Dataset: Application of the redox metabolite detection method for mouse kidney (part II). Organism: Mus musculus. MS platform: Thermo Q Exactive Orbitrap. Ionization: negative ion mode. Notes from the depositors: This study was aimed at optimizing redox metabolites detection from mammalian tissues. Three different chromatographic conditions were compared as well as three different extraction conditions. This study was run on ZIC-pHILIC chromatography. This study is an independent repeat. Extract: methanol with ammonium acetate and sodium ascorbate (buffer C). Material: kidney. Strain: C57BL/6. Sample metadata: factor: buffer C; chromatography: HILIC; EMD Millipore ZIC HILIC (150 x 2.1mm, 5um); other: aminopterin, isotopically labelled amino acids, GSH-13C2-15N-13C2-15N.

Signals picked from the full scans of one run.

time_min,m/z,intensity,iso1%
15.42,116.924,6.9e4,-
15.42,185.118,6.5e4,-
15.49,90.971,5.5e5,-
15.49,204.913,1.9e5,-
15.49,180.958,1.6e5,-
15.49,220.936,9.2e4,-
15.49,394.851,6.2e4,-
15.54,134.973,7.2e4,-
15.56,89.024,3.9e5,-
15.59,122.968,5.7e5,-
15.59,121.030,5.2e5,-
15.59,115.076,5.2e5,-
15.61,169.087,6.7e4,-
15.64,94.993,3.8e5,-
15.69,170.028,6.3e4,-
15.74,90.971,5.3e5,-
15.74,73.029,2.6e5,-
15.76,234.872,8.0e4,-
15.79,169.087,7.1e4,-
15.81,288.887,6.6e4,-
15.84,74.994,1.3e5,-
15.86,156.943,5.3e5,-
15.86,99.926,7.2e4,-
15.89,110.025,8.8e4,-
15.91,94.993,4.6e5,-
15.91,140.966,1.5e5,-
15.94,105.936,1.3e5,-
15.96,76.970,3.2e5,-
15.99,91.022,6.0e5,-
15.99,128.035,1.4e5,-
15.99,188.954,6.3e4,-
16.04,90.971,4.8e5,-
16.04,166.023,7.5e4,-
16.04,294.179,7.5e4,-
16.11,94.993,4.7e5,-
16.24,223.028,6.4e4,-
16.24,185.082,6.3e4,-
16.29,89.024,3.5e5,-
16.29,96.977,1.7e5,-
16.31,122.968,5.5e5,-
